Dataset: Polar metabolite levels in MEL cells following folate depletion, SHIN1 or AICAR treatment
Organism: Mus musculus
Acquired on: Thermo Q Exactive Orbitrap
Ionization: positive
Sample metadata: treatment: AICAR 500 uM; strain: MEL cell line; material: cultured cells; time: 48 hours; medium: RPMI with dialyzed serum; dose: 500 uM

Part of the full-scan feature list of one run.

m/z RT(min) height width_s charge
98.071 6.98 1.9e7 17 -
307.114 7.01 4.6e6 20 1
173.056 7.01 3.6e6 16 1
195.038 7.01 3.1e6 14 1
122.085 7.18 7.3e6 7 -
170.129 7.22 4.6e6 11 1
130.050 7.22 2.5e6 7 -
124.100 7.26 1.9e7 11 -
271.093 7.26 1.9e7 7 1
118.086 7.26 1.9e7 16 1
77.091 7.26 3.9e6 11 -
242.114 7.26 3.6e6 9 1
201.040 7.26 3.1e6 14 1
72.081 7.26 2.4e6 14 -
201.087 7.26 2.3e6 11 -
205.119 7.26 2.3e6 9 -
157.061 7.30 3.6e6 11 -
231.098 7.30 3.3e6 11 1
244.095 7.30 3.1e6 11 -
122.085 7.34 8.1e7 9 -
189.040 7.34 2.6e7 11 1
129.018 7.34 7.5e6 11 -
306.082 7.34 2.2e6 8 1
116.067 7.37 4.0e6 11 -
116.075 7.37 3.7e6 16 -
121.081 7.37 3.2e6 11 -
75.076 7.37 3.0e6 14 -
116.071 7.45 5.0e8 18 1
122.084 7.45 1.0e8 11 -
70.065 7.45 9.4e6 18 -
292.114 7.45 5.6e6 8 1
194.103 7.45 2.3e6 14 -
177.051 7.49 7.4e6 14 1
241.155 7.49 6.2e6 16 1
145.025 7.49 3.5e6 11 -
247.093 7.56 5.4e7 16 1
261.108 7.56 1.5e7 11 1
165.055 7.56 6.0e6 7 1
366.097 7.56 3.2e6 11 1
192.109 7.60 3.9e7 14 -
182.081 7.60 3.6e7 11 1
174.085 7.60 6.8e6 11 -
145.100 7.60 6.5e6 11 -
136.076 7.60 6.3e6 11 1
263.076 7.60 4.4e6 18 1
123.044 7.60 2.3e6 11 -
176.056 7.60 2.2e6 16 1
191.106 7.60 2.2e6 14 -
149.082 7.64 2.5e6 9 -
124.087 7.68 1.8e7 9 1
89.035 7.72 4.5e6 7 -
354.103 7.75 2.4e7 19 1
206.103 7.75 1.7e7 14 1
189.087 7.75 6.8e6 16 1
376.085 7.79 4.0e6 35 1
89.035 7.87 6.7e7 9 1
162.113 7.87 1.6e7 9 1
257.027 7.87 2.8e6 13 1
177.062 7.91 1.8e7 11 1
118.086 7.91 5.2e6 80 -
349.088 7.91 3.1e6 22 1
89.035 7.95 9.3e7 9 1
98.071 7.98 1.7e7 9 -
124.087 7.98 1.7e7 7 -
172.067 8.02 5.3e6 9 -
385.129 8.06 7.0e6 10 1
104.071 8.06 2.9e6 37 -
207.061 8.06 2.4e6 21 1
810.134 8.10 3.3e6 11 1
249.108 8.14 3.1e6 14 -
166.054 8.17 1.2e8 16 1
261.108 8.17 5.4e7 9 1
198.089 8.17 1.1e7 14 1
149.027 8.17 9.4e6 16 1
174.063 8.17 7.2e6 9 -
173.092 8.17 6.6e6 16 1
172.067 8.25 1.6e8 16 -
104.107 8.25 1.4e7 9 -
171.064 8.25 7.3e6 16 -
185.056 8.29 1.4e7 14 1
154.044 8.29 1.2e7 16 1
137.035 8.29 3.2e6 14 -
203.067 8.33 5.5e7 14 1
124.087 8.33 1.7e7 14 -
167.045 8.33 4.3e6 14 -
178.071 8.40 7.6e7 11 1
104.107 8.40 6.1e7 7 1
247.058 8.40 2.0e7 11 1
160.061 8.40 3.9e6 11 -
173.056 8.40 3.2e6 23 1
204.087 8.40 2.3e6 11 -
344.091 8.42 4.2e6 10 1
314.054 8.44 9.9e6 10 1
171.113 8.44 3.7e6 82 -
319.009 8.44 2.3e6 11 1
220.082 8.44 2.2e6 16 -
297.098 8.46 5.7e6 13 -
298.094 8.48 2.5e7 14 1
159.027 8.48 1.9e7 14 1
154.071 8.48 3.4e6 14 -
